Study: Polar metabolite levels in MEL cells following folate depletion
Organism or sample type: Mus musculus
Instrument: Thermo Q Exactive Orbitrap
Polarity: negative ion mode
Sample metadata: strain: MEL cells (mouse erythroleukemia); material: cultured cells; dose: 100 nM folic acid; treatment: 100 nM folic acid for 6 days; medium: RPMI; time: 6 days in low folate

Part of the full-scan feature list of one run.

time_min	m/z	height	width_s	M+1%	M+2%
10.70	390.038	4.8e5	46	-	-
10.70	163.025	2.8e5	23	-	-
10.70	219.063	2.1e5	14	-	-
10.70	201.052	2.0e5	14	-	-
10.70	336.063	1.2e5	9	-	-
10.70	310.980	8.1e4	9	-	-
10.70	125.036	5.2e4	21	-	-
10.70	406.045	4.3e4	14	-	-
10.70	212.003	3.9e4	9	-	-
10.70	505.033	3.2e4	7	-	-
10.70	166.051	2.8e4	9	-	-
10.74	103.004	3.0e5	16	-	-
10.74	406.033	2.3e5	12	-	-
10.74	424.043	1.4e5	16	-	-
10.74	426.058	1.4e5	16	-	-
10.74	451.051	9.2e4	14	-	-
10.74	266.089	7.9e4	9	-	-
10.74	294.985	7.2e4	19	-	-
10.74	245.007	6.9e4	9	-	-
10.74	408.957	6.7e4	9	-	-
10.74	96.985	6.2e4	16	-	-
10.74	118.999	6.1e4	9	-	-
10.74	154.014	6.0e4	25	-	-
10.74	325.079	4.3e4	9	-	-
10.74	235.171	3.3e4	9	-	-
10.78	307.008	4.7e5	14	-	-
10.78	480.984	3.5e5	14	-	-
10.78	502.953	2.1e5	14	33	16
10.78	250.973	1.9e5	16	-	-
10.78	136.950	1.9e5	16	-	-
10.78	136.963	1.4e5	19	-	-
10.78	246.074	1.3e5	12	-	-
10.78	366.975	1.2e5	12	-	-
10.78	322.045	1.1e5	14	-	-
10.78	330.954	1.0e5	14	-	-
10.78	326.990	9.0e4	9	-	-
10.78	280.036	9.0e4	12	-	-
10.78	245.972	7.0e4	12	-	-
10.78	228.063	7.0e4	12	-	-
10.78	534.806	6.3e4	9	-	-
